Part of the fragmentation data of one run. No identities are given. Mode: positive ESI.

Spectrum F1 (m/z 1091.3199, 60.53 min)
(114.132,58);(229.931,63);(259.313,66);(264.267,100);(283.135,70);(308.879,66);(395.487,59);(439.685,70);(475.459,72);(993.867,66);(1070.143,61)

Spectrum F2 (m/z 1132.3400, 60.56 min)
(239.226,26);(264.216,25);(355.381,13);(389.295,39);(417.080,12);(419.444,12);(498.447,51);(500.388,22);(503.718,26);(532.411,14);(541.391,13);(608.452,22);(628.501,12);(641.947,29);(646.738,30);(756.541,30);(797.787,29);(809.677,18);(818.332,18);(836.556,36);(854.777,34);(905.724,33);(945.801,29);(970.970,100);(978.954,16);(983.039,40);(1000.816,54);(1021.130,21);(1044.963,34);(1046.620,12);(1060.841,14);(1068.907,15);(1073.884,37);(1075.894,35);(1087.935,30);(1113.921,92)

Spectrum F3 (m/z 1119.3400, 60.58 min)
(251.090,7);(265.279,13);(270.223,7);(282.109,12);(341.118,7);(342.121,7);(342.996,7);(355.162,14);(356.154,29);(357.128,33);(358.126,24);(359.123,9);(374.258,9);(430.151,17);(431.200,20);(432.122,9);(504.522,10);(505.223,15);(506.189,17);(513.326,8);(581.120,9);(602.680,7);(614.591,47);(615.836,17);(617.751,10);(632.703,100);(633.724,27);(788.141,7);(794.799,14);(956.913,9);(957.859,14);(1041.715,12);(1042.375,23);(1056.462,9);(1063.493,15);(1100.903,16)

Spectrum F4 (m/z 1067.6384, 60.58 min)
(787.327,19);(843.391,89);(899.453,100);(955.515,93);(1011.576,16)

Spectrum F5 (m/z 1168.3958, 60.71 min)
(835.850,2);(1013.581,5);(1068.715,15);(1069.725,100);(1070.685,35);(1095.910,4);(1096.862,3);(1152.057,2)

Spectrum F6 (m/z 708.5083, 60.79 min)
(184.072,19);(185.076,5);(186.077,2);(439.201,20);(495.264,100);(551.326,49);(607.389,10)

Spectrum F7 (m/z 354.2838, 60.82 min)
(103.030,100);(175.072,73);(266.943,4);(336.362,8);(337.236,34)

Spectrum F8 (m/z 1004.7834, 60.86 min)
(402.223,20);(430.236,17);(437.175,48);(548.488,18);(623.553,18);(624.530,78);(625.570,57);(692.644,19);(695.726,13);(723.512,17);(756.422,11);(776.529,11);(809.616,21);(810.648,16);(813.519,11);(836.737,14);(844.766,16);(863.735,11);(874.424,14);(909.970,15);(914.052,13);(917.547,11);(919.835,11);(922.806,14);(923.909,18);(928.932,15);(941.800,72);(943.816,14);(944.956,24);(958.765,19);(960.885,11);(968.895,35);(969.968,12);(986.021,24);(986.977,100);(987.723,30)

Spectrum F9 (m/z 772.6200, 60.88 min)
(183.971,100);(532.456,6);(630.623,2);(631.643,63);(712.561,3);(713.507,14);(729.594,6);(753.826,3);(754.705,8)

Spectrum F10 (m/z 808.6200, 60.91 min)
(184.008,3);(294.262,4);(390.280,4);(392.241,100);(392.883,6);(417.323,48);(418.231,3);(420.390,2);(623.503,4);(625.545,3);(667.650,19);(748.606,14);(749.567,23);(790.672,17)

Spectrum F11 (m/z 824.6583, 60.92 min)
(184.012,24);(683.654,100);(684.404,4);(764.649,9);(765.607,12)

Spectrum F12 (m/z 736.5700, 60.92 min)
(124.999,8);(184.072,100);(185.076,25);(186.077,11);(264.267,2)

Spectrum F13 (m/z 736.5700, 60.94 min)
(184.063,100);(185.033,28);(186.019,14);(612.641,18);(673.682,2);(691.735,3);(718.772,3)

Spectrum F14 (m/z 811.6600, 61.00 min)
(184.074,17);(627.659,6);(628.647,4);(630.709,6);(631.718,8);(648.664,2);(649.690,3);(750.935,9);(751.720,100);(752.614,53);(793.760,3)

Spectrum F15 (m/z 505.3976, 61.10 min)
(124.054,4);(151.076,6);(179.020,4);(251.108,5);(255.230,4);(277.294,4);(281.157,12);(283.127,10);(326.343,5);(365.444,7);(375.384,4);(382.411,5);(387.391,6);(393.417,7);(399.314,5);(401.210,8);(406.695,5);(411.406,5);(416.158,5);(417.125,10);(426.879,4);(429.485,9);(435.925,5);(442.251,14);(443.424,5);(445.193,24);(446.504,8);(447.248,12);(459.333,17);(460.335,44);(464.217,4);(469.573,13);(486.788,12);(487.518,100);(488.409,34);(497.401,16)

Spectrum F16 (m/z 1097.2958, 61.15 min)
(265.041,12);(430.416,11);(574.707,15);(603.493,18);(629.315,12);(667.667,13);(711.666,11);(749.830,14);(756.717,12);(771.495,20);(772.749,12);(809.694,34);(824.812,16);(835.757,42);(840.596,13);(843.762,12);(906.736,13);(908.822,11);(914.190,12);(922.766,11);(971.899,13);(989.143,16);(997.842,20);(1000.216,13);(1033.999,28);(1037.024,12);(1038.054,22);(1039.064,22);(1040.959,16);(1052.864,12);(1054.003,25);(1060.823,12);(1064.386,14);(1068.034,21);(1078.931,100);(1079.792,31)

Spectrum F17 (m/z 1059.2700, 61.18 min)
(267.005,26);(268.004,15);(269.064,22);(281.083,27);(282.061,20);(283.161,20);(325.219,12);(327.053,13);(340.986,34);(342.049,25);(343.063,31);(344.026,14);(355.078,75);(356.082,66);(357.045,52);(358.087,23);(371.157,68);(372.092,57);(373.152,60);(374.192,13);(429.239,37);(430.112,24);(431.220,31);(433.292,23);(445.228,53);(446.183,55);(447.103,46);(448.203,46);(461.345,13);(519.239,13);(520.200,14);(521.236,20);(577.606,100);(603.679,24);(1041.024,26);(1041.965,17)

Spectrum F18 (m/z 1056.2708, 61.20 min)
(248.977,4);(250.995,11);(265.015,3);(266.956,26);(281.033,31);(281.798,2);(297.146,4);(324.980,13);(326.989,4);(340.995,50);(355.040,100);(371.057,91);(371.791,6);(373.163,3);(415.058,3);(429.091,57);(430.029,3);(445.100,83);(446.043,2);(503.174,14);(519.262,23);(593.227,4);(835.725,3);(1038.101,6);(1039.004,3)

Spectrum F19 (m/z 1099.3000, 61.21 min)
(311.039,14);(430.193,15);(485.222,46);(490.220,14);(619.329,24);(685.538,22);(701.619,36);(706.867,78);(724.693,33);(738.732,81);(740.845,21);(750.587,38);(773.887,7);(795.796,13);(806.439,11);(810.728,20);(812.664,46);(818.878,47);(846.360,22);(857.787,30);(890.861,31);(909.109,54);(910.015,24);(964.031,16);(968.021,31);(995.238,100);(1039.279,23);(1064.145,22);(1080.979,82);(1082.071,72)

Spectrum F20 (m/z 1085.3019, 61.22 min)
(250.996,43);(251.883,25);(267.022,40);(281.174,69);(342.061,21);(355.085,48);(356.074,88);(371.166,100);(372.080,29);(383.300,28);(414.972,22);(430.245,39);(445.090,38);(446.238,42);(461.339,44);(468.269,23);(503.147,97);(519.183,29);(550.133,28);(603.868,47);(618.301,20);(628.789,23);(644.707,36);(659.705,38);(748.539,29);(757.827,21);(822.545,30);(824.019,24);(839.587,64);(868.322,49);(870.759,21);(886.123,20);(901.595,32);(903.123,30);(1049.074,37);(1067.084,76)

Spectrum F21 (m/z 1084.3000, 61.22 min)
(249.046,15);(250.955,18);(266.939,11);(281.027,15);(324.996,21);(341.064,62);(355.108,100);(371.159,80);(384.954,9);(429.060,64);(445.106,62);(503.239,25);(519.287,23);(579.560,14);(593.197,14);(600.713,16);(627.505,13);(628.701,27);(827.553,13);(835.821,32);(836.873,10);(852.060,10);(863.387,12);(889.808,15);(896.048,16);(937.905,10);(1013.904,13);(1022.963,12);(1024.926,10);(1027.351,10);(1039.099,15);(1040.018,13);(1043.065,10);(1051.664,16);(1065.998,34);(1067.099,24)

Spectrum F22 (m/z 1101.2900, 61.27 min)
(294.776,14);(376.243,17);(498.399,35);(499.500,15);(504.247,40);(574.015,17);(597.288,16);(665.318,13);(708.603,17);(716.052,16);(718.777,26);(728.802,25);(740.480,29);(784.746,32);(785.952,22);(798.671,20);(810.781,17);(835.699,14);(836.695,13);(855.721,39);(857.210,24);(861.880,18);(912.796,20);(980.124,21);(984.199,12);(984.865,16);(1037.958,12);(1039.292,25);(1041.044,13);(1055.890,29);(1065.767,27);(1068.003,35);(1079.111,100);(1083.153,75);(1083.976,27);(1090.053,15)

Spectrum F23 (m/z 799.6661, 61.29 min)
(184.026,100);(658.639,12);(739.603,12);(740.630,10);(755.625,3);(756.592,3);(781.042,2);(781.780,22)

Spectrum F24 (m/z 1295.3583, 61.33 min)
(326.156,5);(341.021,25);(343.116,21);(355.166,44);(372.246,14);(429.139,19);(430.315,6);(431.198,45);(445.144,13);(503.226,36);(605.738,7);(672.497,11);(726.967,20);(983.080,24);(1016.237,11);(1081.652,26);(1244.644,28);(1245.701,42);(1260.898,100);(1261.579,34);(1278.335,10)

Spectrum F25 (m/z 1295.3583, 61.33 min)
(281.016,5);(299.053,6);(324.998,13);(354.923,7);(355.994,6);(371.161,4);(429.179,8);(430.228,8);(445.090,6);(503.193,11);(504.238,8);(578.168,19);(604.635,3);(716.780,6);(799.348,6);(1018.849,7);(1038.652,5);(1075.804,9);(1236.164,9);(1238.642,9);(1243.830,2);(1244.465,14);(1252.207,3);(1260.200,100);(1277.153,13)

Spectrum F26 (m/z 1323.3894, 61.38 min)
(281.037,12);(296.989,15);(325.065,14);(327.028,24);(341.058,25);(342.031,10);(343.016,50);(355.212,100);(356.225,22);(357.205,43);(371.239,5);(373.103,11);(415.136,11);(429.158,99);(430.219,90);(431.130,42);(445.044,16);(502.092,29);(503.282,13);(504.111,37);(505.047,20);(520.074,11);(577.319,11);(579.156,22);(653.013,16);(947.533,20);(1039.001,9);(1062.973,24);(1218.804,19);(1260.408,62);(1261.469,73);(1278.026,20)

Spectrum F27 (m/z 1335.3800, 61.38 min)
(388.356,40);(619.753,82);(635.345,30);(685.341,22);(746.773,100);(981.969,56);(1166.140,90);(1192.005,63);(1318.250,41)

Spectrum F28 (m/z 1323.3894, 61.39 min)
(299.199,5);(314.925,8);(327.035,23);(341.037,26);(342.207,37);(355.194,100);(356.156,70);(371.277,13);(373.007,10);(429.175,71);(430.143,50);(446.100,17);(503.268,49);(504.076,28);(520.216,5);(578.107,3);(726.208,6);(859.901,10);(889.419,14);(1067.795,4);(1238.032,10);(1260.293,48)

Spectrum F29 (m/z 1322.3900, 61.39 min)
(267.055,4);(281.068,14);(295.182,5);(324.979,9);(339.006,6);(341.112,26);(341.868,2);(355.074,80);(366.119,3);(369.197,5);(371.131,9);(415.157,9);(429.072,100);(429.824,3);(445.182,12);(445.952,4);(502.107,3);(503.257,82);(577.176,3);(590.034,4);(592.265,2);(614.559,3);(632.552,8);(651.248,4);(793.964,5);(797.588,2);(819.834,4);(889.149,3);(957.098,4);(963.149,3);(1037.542,6);(1118.254,4);(1118.951,2);(1259.289,72);(1260.068,3)

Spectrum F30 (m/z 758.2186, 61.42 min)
(146.981,2);(147.065,4);(149.044,67);(167.055,15);(184.073,38);(207.031,3);(221.084,44);(223.063,4);(225.042,32);(239.094,20);(266.998,3);(281.050,74);(285.009,17);(295.102,2);(299.061,100);(324.985,2);(326.964,6);(341.017,45);(344.975,21);(355.069,43);(359.027,72);(400.983,3);(415.035,51);(418.995,2);(429.087,16);(460.950,2);(475.002,6);(503.106,4)

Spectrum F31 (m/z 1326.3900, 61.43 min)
(270.875,4);(281.077,12);(282.053,7);(325.048,29);(342.060,9);(343.189,14);(355.122,64);(356.220,9);(357.141,34);(358.018,11);(371.099,11);(372.057,3);(373.179,25);(429.180,52);(429.851,12);(431.269,26);(432.136,12);(433.137,26);(449.177,16);(503.226,10);(504.210,37);(505.156,17);(506.033,4);(507.132,13);(579.097,7);(788.642,9);(837.880,5);(870.512,8);(1089.893,8);(1245.749,13);(1262.971,100);(1267.299,12)

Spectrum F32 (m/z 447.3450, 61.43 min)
(99.091,14);(141.039,61);(148.962,6);(289.064,100);(307.143,30);(431.197,5)

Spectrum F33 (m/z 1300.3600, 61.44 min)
(283.240,1);(1265.226,2);(1300.369,100)

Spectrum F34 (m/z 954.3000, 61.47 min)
(102.141,5);(126.915,4);(130.909,4);(133.091,4);(158.950,4);(237.078,100);(238.077,26);(239.075,20);(295.175,4);(311.094,6);(351.800,5);(368.350,5);(415.720,5);(423.361,4);(443.173,5);(538.495,5);(563.565,5);(566.613,4);(666.390,4);(703.645,6);(771.559,4);(796.103,5);(880.164,5)

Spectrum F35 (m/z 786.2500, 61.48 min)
(183.997,100);(185.006,3);(429.140,4);(503.184,6);(601.563,5);(602.518,9);(603.555,4);(643.645,2);(644.654,19);(645.746,5);(667.256,2);(725.598,10);(726.555,87);(727.547,28);(728.749,2);(767.770,13);(768.768,6)

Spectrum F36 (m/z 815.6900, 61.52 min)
(183.995,100);(184.995,22);(185.979,6);(796.693,9);(797.741,23)

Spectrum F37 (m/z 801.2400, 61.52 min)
(183.992,100);(185.017,10);(638.605,3);(659.714,84);(660.658,60);(661.604,2);(671.537,2);(676.756,2);(677.711,5);(713.900,2);(732.803,2);(741.657,11);(742.642,4);(743.766,4);(757.618,14);(758.636,8);(782.770,11);(783.770,7)

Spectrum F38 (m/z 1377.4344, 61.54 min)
(1088.944,20);(1234.299,54);(1317.478,91);(1348.818,100)

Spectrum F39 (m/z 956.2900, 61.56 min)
(104.125,9);(186.113,13);(237.078,100);(238.078,25);(239.073,30);(265.268,11);(342.410,10);(392.168,11);(422.704,10);(468.037,12);(516.932,10);(545.438,10);(661.256,14);(745.516,10);(754.808,10);(791.111,10);(810.519,10);(835.220,11);(843.945,12);(844.387,15);(859.673,11);(899.453,21);(900.456,75)

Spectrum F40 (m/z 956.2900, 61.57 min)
(237.091,6);(238.093,3);(239.005,4);(685.292,4);(810.818,2);(899.488,14);(900.612,15);(906.488,11);(907.295,100)

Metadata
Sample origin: Mus musculus
Instrument: LTQ Orbitrap Velos
Preparation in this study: MPLEx chloroform/methanol extraction of homogenized lung; lipid (organic) phase analyzed by LC-MS/MS on LTQ Orbitrap Velos, positive mode.
Sample: time: 4 days; material: lung; method: lipidomics LC-MS/MS positive mode, LTQ Orbitrap Velos
Project: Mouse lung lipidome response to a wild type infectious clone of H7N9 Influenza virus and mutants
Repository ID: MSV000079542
